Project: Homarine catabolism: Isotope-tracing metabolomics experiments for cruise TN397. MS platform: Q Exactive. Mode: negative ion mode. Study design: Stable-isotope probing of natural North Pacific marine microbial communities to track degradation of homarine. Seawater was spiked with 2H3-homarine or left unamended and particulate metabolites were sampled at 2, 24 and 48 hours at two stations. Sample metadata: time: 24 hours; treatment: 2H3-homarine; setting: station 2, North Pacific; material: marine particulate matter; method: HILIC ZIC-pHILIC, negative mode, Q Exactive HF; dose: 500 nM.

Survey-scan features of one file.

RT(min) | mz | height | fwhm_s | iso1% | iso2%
1.86 | 176.082 | 6.5e4 | 23 | - | -
1.86 | 179.057 | 6.3e4 | 23 | - | -
1.86 | 99.055 | 6.1e4 | 27 | - | -
1.86 | 178.073 | 5.8e4 | 8 | - | -
1.86 | 134.046 | 5.3e4 | 17 | - | -
1.86 | 111.044 | 5.2e4 | 32 | - | -
1.88 | 137.023 | 2.4e5 | 7 | - | -
1.88 | 170.996 | 5.6e4 | 45 | - | -
1.88 | 127.039 | 4.9e4 | 7 | - | -
1.89 | 179.034 | 1.1e5 | 13 | - | -
1.89 | 107.049 | 1.0e5 | 16 | - | -
1.89 | 180.033 | 9.5e4 | 4 | - | -
1.89 | 213.089 | 7.4e4 | 5 | - | -
1.89 | 211.097 | 5.2e4 | 6 | - | -
1.91 | 247.112 | 6.5e4 | 11 | - | -
1.91 | 108.044 | 5.9e4 | 15 | - | -
1.92 | 165.019 | 7.3e4 | 7 | - | -
1.92 | 199.098 | 4.3e4 | 15 | - | -
1.92 | 200.058 | 4.3e4 | 7 | - | -
1.94 | 61.017 | 4.0e5 | 9 | - | -
1.94 | 163.039 | 1.2e5 | 13 | - | -
1.94 | 305.124 | 9.5e4 | 6 | - | -
1.94 | 281.249 | 5.3e4 | 11 | - | -
1.94 | 215.093 | 5.2e4 | 13 | - | -
1.94 | 159.102 | 5.0e4 | 8 | - | -
1.94 | 187.098 | 5.0e4 | 5 | - | -
1.94 | 137.071 | 4.7e4 | 18 | - | -
1.95 | 171.011 | 3.3e5 | 5 | - | -
1.95 | 117.019 | 8.0e4 | 7 | - | -
1.95 | 78.918 | 6.9e4 | 30 | - | -
1.95 | 83.043 | 4.9e4 | 12 | - | -
1.98 | 98.955 | 1.5e5 | 8 | - | -
1.98 | 215.140 | 8.7e4 | 7 | - | -
2.00 | 219.052 | 1.2e5 | 4 | - | -
2.00 | 333.120 | 4.7e4 | 9 | - | -
2.02 | 131.070 | 2.3e5 | 7 | - | -
2.02 | 245.103 | 9.6e4 | 8 | - | -
2.02 | 213.043 | 7.8e4 | 5 | - | -
2.02 | 137.054 | 4.8e4 | 9 | - | -
2.03 | 155.071 | 6.7e4 | 5 | - | -
2.03 | 239.113 | 4.4e4 | 22 | - | -
2.05 | 113.060 | 5.8e4 | 31 | - | -
2.06 | 141.018 | 6.3e4 | 6 | - | -
2.06 | 109.065 | 5.7e4 | 8 | - | -
2.06 | 128.034 | 5.6e4 | 26 | - | -
2.08 | 173.118 | 2.0e5 | 6 | - | -
2.08 | 196.028 | 9.1e4 | 5 | - | -
2.08 | 293.151 | 7.9e4 | 15 | - | -
2.08 | 187.073 | 5.4e4 | 19 | - | -
2.08 | 193.073 | 4.5e4 | 7 | - | -
2.09 | 61.001 | 3.9e5 | 4 | - | -
2.09 | 227.140 | 1.0e5 | 10 | - | -
2.09 | 167.034 | 5.7e4 | 9 | - | -
2.09 | 115.006 | 4.3e4 | 8 | - | -
2.11 | 193.108 | 1.4e5 | 6 | - | -
2.11 | 154.087 | 9.1e4 | 60 | - | -
2.11 | 127.039 | 5.2e4 | 10 | - | -
2.11 | 187.081 | 4.4e4 | 6 | - | -
2.12 | 226.965 | 4.4e4 | 5 | - | -
2.15 | 115.039 | 2.0e5 | 8 | - | -
2.15 | 95.975 | 5.5e4 | 27 | - | -
2.18 | 162.902 | 1.1e5 | 7 | - | -
2.18 | 175.002 | 9.5e4 | 5 | - | -
2.18 | 164.899 | 8.7e4 | 6 | - | -
2.18 | 144.068 | 5.7e4 | 5 | - | -
2.18 | 172.070 | 4.2e4 | 7 | - | -
2.20 | 96.056 | 3.2e5 | 15 | - | -
2.20 | 173.083 | 2.9e5 | 11 | - | -
2.20 | 123.067 | 1.9e5 | 15 | - | -
2.20 | 161.083 | 1.9e5 | 17 | - | -
2.20 | 104.024 | 1.8e5 | 7 | - | -
2.20 | 96.008 | 1.7e5 | 5 | - | -
2.20 | 117.020 | 1.7e5 | 8 | - | -
2.20 | 137.046 | 1.5e5 | 5 | - | -
2.20 | 94.004 | 1.5e5 | 5 | - | -
2.20 | 185.083 | 1.5e5 | 9 | - | -
2.20 | 152.046 | 1.5e5 | 8 | - | -
2.20 | 94.040 | 1.5e5 | 14 | - | -
2.20 | 140.046 | 1.4e5 | 6 | - | -
2.20 | 112.039 | 9.8e4 | 5 | - | -
2.20 | 147.030 | 9.7e4 | 9 | - | -
2.20 | 179.057 | 8.9e4 | 9 | - | -
2.20 | 213.089 | 8.6e4 | 12 | - | -
2.20 | 126.030 | 7.9e4 | 7 | - | -
2.20 | 178.062 | 7.9e4 | 16 | - | -
2.20 | 149.083 | 7.8e4 | 14 | - | -
2.20 | 196.063 | 6.5e4 | 26 | - | -
2.20 | 93.027 | 6.2e4 | 26 | - | -
2.20 | 189.089 | 6.0e4 | 8 | - | -
2.20 | 178.073 | 5.9e4 | 14 | - | -
2.20 | 176.046 | 5.4e4 | 9 | - | -
2.20 | 230.105 | 5.0e4 | 15 | - | -
2.20 | 223.074 | 4.8e4 | 6 | - | -
2.20 | 243.100 | 4.8e4 | 9 | - | -
2.21 | 235.109 | 1.4e5 | 7 | - | -
2.21 | 137.071 | 5.4e4 | 7 | - | -
2.21 | 116.933 | 4.8e4 | 8 | - | -
2.21 | 170.047 | 4.2e4 | 7 | - | -
2.23 | 92.021 | 4.0e5 | 5 | - | -
2.23 | 237.124 | 3.8e5 | 131 | - | -
2.23 | 93.018 | 2.7e5 | 5 | - | -
2.23 | 61.036 | 1.3e5 | 9 | - | -
2.23 | 283.119 | 1.0e5 | 9 | - | -
2.23 | 91.956 | 9.9e4 | 4 | - | -
2.23 | 169.086 | 9.3e4 | 11 | - | -
2.23 | 241.072 | 6.2e4 | 24 | - | -
2.23 | 272.162 | 5.6e4 | 8 | - | -
2.23 | 197.082 | 4.6e4 | 7 | - | -
2.24 | 61.027 | 9.5e4 | 33 | - | -
2.24 | 114.055 | 6.2e4 | 5 | - | -
2.24 | 125.071 | 6.0e4 | 28 | - | -
2.24 | 227.057 | 4.9e4 | 8 | - | -
2.24 | 152.082 | 4.1e4 | 10 | - | -
2.26 | 201.124 | 4.8e5 | 11 | - | -
2.26 | 199.061 | 1.5e5 | 12 | - | -
2.26 | 241.120 | 7.8e4 | 4 | - | -
2.26 | 145.086 | 6.9e4 | 5 | - | -
2.27 | 173.045 | 2.0e5 | 5 | - | -
2.27 | 113.023 | 7.8e4 | 7 | - | -
2.27 | 279.135 | 6.7e4 | 5 | - | -
2.27 | 158.082 | 5.0e4 | 6 | - | -
2.29 | 117.055 | 3.0e5 | 4 | - | -
2.29 | 187.061 | 3.0e5 | 5 | - | -
2.29 | 187.108 | 3.0e5 | 4 | - | -
2.29 | 172.061 | 3.0e5 | 5 | - | -
2.29 | 231.135 | 2.7e5 | 6 | - | -
2.29 | 61.115 | 2.4e5 | 16 | - | -
2.29 | 208.110 | 2.2e5 | 5 | - | -
2.29 | 221.068 | 2.1e5 | 3 | - | -
2.29 | 99.044 | 1.9e5 | 5 | - | -
2.29 | 111.008 | 1.8e5 | 4 | - | -
2.29 | 159.102 | 1.2e5 | 4 | - | -
2.29 | 143.071 | 1.1e5 | 5 | - | -
2.29 | 128.083 | 1.1e5 | 4 | - | -
2.29 | 157.086 | 9.1e4 | 38 | - | -
2.29 | 187.097 | 6.7e4 | 6 | - | -
2.29 | 221.093 | 6.0e4 | 5 | - | -
2.29 | 108.044 | 5.8e4 | 20 | - | -
2.29 | 143.035 | 5.5e4 | 20 | - | -
2.29 | 199.170 | 4.4e4 | 12 | - | -
2.31 | 357.062 | 3.0e5 | 4 | - | -
2.31 | 129.055 | 2.0e5 | 6 | - | -
2.31 | 217.119 | 1.9e5 | 7 | - | -
2.31 | 258.146 | 1.6e5 | 5 | - | -
2.31 | 99.008 | 1.3e5 | 7 | - | -
2.31 | 219.081 | 9.5e4 | 5 | - | -
2.31 | 251.104 | 8.8e4 | 6 | - | -
2.31 | 288.157 | 8.7e4 | 6 | - | -
2.31 | 146.046 | 8.0e4 | 26 | - | -
2.31 | 127.039 | 4.4e4 | 25 | - | -
2.31 | 123.956 | 4.3e4 | 8 | - | -
2.34 | 289.093 | 2.0e5 | 9 | - | -
2.37 | 85.028 | 4.5e5 | 29 | - | -
2.38 | 61.002 | 2.8e5 | 9 | - | -
2.40 | 134.046 | 9.6e4 | 21 | - | -
2.41 | 90.970 | 6.5e4 | 26 | - | -
2.41 | 74.992 | 5.8e4 | 12 | - | -
2.43 | 214.080 | 9.5e4 | 42 | - | -
2.43 | 112.014 | 4.7e4 | 46 | - | -
2.44 | 213.089 | 7.1e4 | 9 | - | -
2.44 | 74.992 | 6.4e4 | 20 | - | -
2.44 | 211.912 | 5.5e4 | 9 | - | -
2.44 | 248.766 | 5.3e4 | 13 | - | -
2.44 | 239.113 | 4.2e4 | 18 | - | -
2.46 | 122.035 | 3.9e5 | 11 | - | -
2.46 | 61.027 | 1.1e5 | 18 | - | -
2.46 | 146.054 | 7.9e4 | 33 | - | -
2.46 | 83.043 | 5.8e4 | 8 | - | -
2.46 | 157.011 | 4.9e4 | 7 | - | -
2.46 | 99.055 | 4.6e4 | 30 | - | -
2.46 | 126.030 | 4.4e4 | 7 | - | -
2.47 | 102.055 | 1.8e5 | 250 | - | -
2.47 | 199.074 | 5.1e4 | 5 | - | -
2.49 | 85.003 | 4.9e4 | 9 | - | -
2.49 | 238.128 | 4.3e4 | 16 | - | -
2.50 | 100.003 | 5.5e4 | 30 | - | -
2.52 | 127.003 | 7.3e4 | 11 | - | -
2.52 | 123.030 | 4.4e4 | 19 | - | -
2.52 | 201.089 | 4.4e4 | 9 | - | -
2.53 | 61.004 | 8.6e4 | 20 | - | -
2.53 | 80.024 | 7.2e4 | 24 | - | -
2.55 | 111.008 | 4.6e4 | 23 | - | -
2.56 | 154.998 | 8.7e4 | 12 | - | -
2.58 | 226.959 | 4.5e4 | 16 | - | -
2.60 | 122.035 | 3.9e5 | 16 | - | -
2.60 | 213.089 | 9.8e4 | 13 | - | -
2.61 | 179.057 | 9.8e4 | 21 | - | -
2.61 | 187.073 | 6.2e4 | 12 | - | -
2.61 | 141.066 | 4.5e4 | 17 | - | -
2.61 | 178.062 | 4.3e4 | 8 | - | -
2.63 | 149.082 | 6.6e4 | 10 | - | -
2.63 | 193.073 | 6.2e4 | 10 | - | -
2.63 | 108.032 | 5.5e4 | 22 | - | -
2.67 | 121.029 | 2.8e5 | 25 | - | -
2.67 | 117.055 | 5.4e4 | 12 | - | -
2.69 | 117.019 | 9.9e4 | 8 | - | -
2.69 | 203.093 | 8.8e4 | 38 | - | -
2.69 | 83.043 | 6.9e4 | 32 | - | -
2.69 | 139.062 | 6.3e4 | 10 | - | -
2.69 | 149.054 | 5.3e4 | 12 | - | -
